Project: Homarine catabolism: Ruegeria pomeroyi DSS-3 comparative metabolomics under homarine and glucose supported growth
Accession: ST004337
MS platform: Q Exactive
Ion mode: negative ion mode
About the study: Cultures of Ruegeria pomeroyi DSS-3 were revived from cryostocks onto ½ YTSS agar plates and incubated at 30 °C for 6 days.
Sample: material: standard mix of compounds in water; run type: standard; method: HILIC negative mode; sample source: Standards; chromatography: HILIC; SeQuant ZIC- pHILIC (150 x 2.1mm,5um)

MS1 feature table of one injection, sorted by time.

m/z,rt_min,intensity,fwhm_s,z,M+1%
65.997,12.03,1.9e5,17,-,-
111.055,12.03,1.9e5,12,-,-
124.050,12.03,1.6e5,28,-,-
95.024,12.03,1.4e5,23,-,-
97.039,12.03,1.3e5,32,-,-
99.019,12.03,1.2e5,13,-,-
146.071,12.03,1.1e5,13,-,-
63.999,12.03,8.7e4,81,-,-
173.082,12.03,8.7e4,12,-,-
170.984,12.03,8.3e4,8,-,-
161.045,12.03,7.9e4,22,-,-
159.067,12.05,1.5e5,13,-,-
333.066,12.05,8.7e4,9,-,-
108.995,12.05,6.2e4,7,-,-
121.051,12.07,3.4e5,6,-,-
112.984,12.07,2.2e5,178,-,-
74.032,12.07,1.7e5,10,-,-
248.973,12.07,1.7e5,10,-,-
88.003,12.07,1.6e5,176,-,-
116.951,12.07,8.0e4,5,-,-
117.085,12.07,6.3e4,6,-,-
290.985,12.10,4.0e5,11,-,-
196.070,12.10,8.7e4,13,-,-
123.942,12.10,6.9e4,39,-,-
116.034,12.10,5.3e4,5,-,-
368.962,12.11,2.0e5,20,-,-
348.054,12.11,1.7e5,12,-,-
788.932,12.11,7.0e4,25,-,-
139.000,12.13,2.0e5,12,-,-
147.029,12.13,1.1e5,30,-,-
61.115,12.14,1.7e5,11,-,-
272.109,12.14,9.7e4,8,-,-
129.029,12.14,4.3e4,12,-,-
131.035,12.16,2.2e5,11,-,-
122.035,12.16,2.0e5,5,-,-
111.019,12.16,9.3e4,8,-,-
100.039,12.16,7.3e4,16,-,-
123.894,12.19,4.9e4,13,-,-
61.998,12.21,1.3e5,62,-,-
61.017,12.24,3.3e5,9,-,-
